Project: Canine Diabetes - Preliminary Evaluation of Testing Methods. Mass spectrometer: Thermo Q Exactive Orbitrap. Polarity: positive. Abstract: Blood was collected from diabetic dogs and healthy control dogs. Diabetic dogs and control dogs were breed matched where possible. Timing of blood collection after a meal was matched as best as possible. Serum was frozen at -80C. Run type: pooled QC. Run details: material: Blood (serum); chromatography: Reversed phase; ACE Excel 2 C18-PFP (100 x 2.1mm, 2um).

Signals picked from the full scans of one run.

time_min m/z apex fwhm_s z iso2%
7.41 73.5317 9.6e4 6 - -
7.42 91.0242 3.0e5 244 - -
7.43 83.5169 1.7e5 1 - -
7.43 102.0058 1.9e5 2 - -
7.43 95.0438 1.6e5 42 - -
7.43 90.5024 1.2e5 4 - -
7.44 90.5047 1.3e5 3 - -
7.44 254.0872 9.7e4 2 - -
7.44 83.5169 1.9e5 3 - -
7.44 276.0694 1.1e5 2 - -
7.44 126.0572 8.9e4 2 - -
7.45 82.0221 5.1e5 2 - -
7.45 123.0402 1.1e5 220 - -
7.45 90.5066 1.3e5 2 - -
7.45 73.5316 1.1e5 5 - -
7.46 88.0232 1.9e5 2 - -
7.46 102.0066 1.9e5 2 - -
7.46 77.9985 1.7e5 4 - -
7.47 136.1119 2.2e5 3 1 -
7.48 102.0607 2.1e5 32 - -
7.48 88.0232 2.0e5 6 - -
7.48 186.0183 1.7e5 87 - -
7.48 90.5487 1.3e5 8 - -
7.50 83.5169 1.9e5 2 - -
7.50 90.5066 1.5e5 9 - -
7.50 104.5319 1.1e5 43 - -
7.51 255.9433 1.0e5 82 - -
7.52 344.2270 5.6e5 2 1 2
7.53 349.1824 1.4e5 2 1 -
7.53 327.2005 1.1e5 2 1 -
7.53 99.0138 3.0e5 28 - -
7.53 97.5338 9.4e4 34 - -
7.55 82.0221 4.9e5 4 - -
7.55 102.0070 2.1e5 9 - -
7.55 77.9985 1.6e5 2 - -
7.55 73.0648 2.3e5 11 - -
7.55 109.0416 1.4e5 25 - -
7.55 73.5316 1.0e5 3 - -
7.55 166.1434 2.0e5 9 1 -
7.55 172.1019 1.9e5 9 - -
